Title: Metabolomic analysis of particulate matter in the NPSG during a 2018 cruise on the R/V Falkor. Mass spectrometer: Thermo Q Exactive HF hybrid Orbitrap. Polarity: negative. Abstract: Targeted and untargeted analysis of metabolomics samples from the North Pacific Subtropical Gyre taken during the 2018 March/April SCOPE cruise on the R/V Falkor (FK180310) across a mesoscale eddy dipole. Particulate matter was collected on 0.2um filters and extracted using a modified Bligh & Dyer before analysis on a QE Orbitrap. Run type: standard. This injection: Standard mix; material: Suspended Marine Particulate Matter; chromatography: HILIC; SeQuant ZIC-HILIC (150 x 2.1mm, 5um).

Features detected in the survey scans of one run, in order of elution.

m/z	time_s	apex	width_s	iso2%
241.108	40	1.7e5	20	-
292.906	40	1.6e5	33	-
60.974	40	1.4e5	36	-
226.054	40	8.8e4	8	-
280.265	40	7.7e4	6	-
136.076	41	1.2e5	17	-
83.049	41	9.3e4	9	-
229.144	42	1.0e5	12	-
60.967	43	4.6e5	4	-
259.920	43	1.5e5	21	-
303.145	43	1.3e5	15	-
199.134	43	1.1e5	6	-
213.073	44	1.4e5	5	-
64.000	44	1.4e5	8	-
336.889	44	1.1e5	6	-
239.140	44	1.1e5	13	-
61.027	45	2.7e5	29	-
143.915	45	9.0e4	10	-
305.125	46	1.2e5	9	-
227.093	46	8.9e4	12	-
102.055	47	9.3e4	9	-
245.140	47	7.7e4	12	-
293.161	48	9.2e4	8	-
165.019	48	9.0e4	10	-
61.017	49	5.9e5	8	-
214.080	49	1.6e5	44	-
155.071	49	1.5e5	28	-
157.051	50	7.3e5	12	-
133.051	50	7.1e5	11	-
147.067	50	6.7e5	7	-
163.062	50	6.7e5	12	-
122.035	50	5.7e5	17	-
175.062	50	5.3e5	12	-
146.072	50	5.3e5	8	-
144.056	50	4.1e5	7	-
173.082	50	4.0e5	13	-
149.046	50	3.7e5	13	-
146.035	50	3.6e5	7	-
172.062	50	3.5e5	15	-
187.062	50	3.4e5	5	-
210.059	50	3.1e5	9	-
135.055	50	3.0e5	12	-
216.089	50	2.9e5	8	-
210.078	50	2.8e5	11	-
90.009	50	2.8e5	18	-
116.024	50	2.8e5	13	-
213.089	50	2.8e5	10	-
202.073	50	2.7e5	10	-
160.051	50	2.5e5	7	-
119.060	50	2.5e5	13	-
69.008	50	2.5e5	16	-
133.040	50	2.4e5	13	-
225.089	50	2.4e5	6	-
160.062	50	2.3e5	9	-
135.067	50	2.3e5	11	-
184.062	50	2.3e5	14	-
183.067	50	2.2e5	8	-
191.057	50	2.1e5	12	-
119.024	50	2.1e5	10	-
227.349	50	2.0e5	15	-
239.106	50	2.0e5	19	-
228.089	50	2.0e5	12	-
139.050	50	1.8e5	6	-
174.067	50	1.8e5	7	-
108.039	50	1.7e5	12	-
133.059	50	1.7e5	16	-
150.030	50	1.5e5	14	-
110.043	50	1.5e5	12	-
141.001	50	1.4e5	13	-
60.974	50	1.4e5	10	-
199.098	50	9.6e4	7	-
60.870	51	6.1e5	12	-
61.115	51	6.1e5	22	-
123.019	51	1.4e5	13	-
117.928	52	4.1e5	30	-
198.078	52	3.8e5	12	-
121.040	52	2.5e5	15	-
152.046	52	1.9e5	16	-
263.114	52	1.6e5	43	-
89.023	52	1.2e5	22	-
60.976	52	1.2e5	10	-
92.024	53	7.5e5	12	-
124.051	53	5.6e5	11	-
95.024	53	3.5e5	14	-
157.015	53	1.6e5	28	-
61.009	53	1.4e5	22	-
151.039	53	9.9e4	8	-
61.017	54	7.3e5	3	-
98.024	54	3.0e5	16	-
108.019	54	3.0e5	14	-
273.098	54	2.0e5	25	-
76.003	54	1.8e5	7	-
67.029	54	1.4e5	12	-
113.060	55	1.8e5	51	-
107.037	55	1.5e5	6	-
156.056	55	1.4e5	5	-
199.134	55	1.3e5	7	-
230.105	55	1.1e5	7	-
76.987	56	1.5e5	8	-
120.019	56	1.3e5	14	-
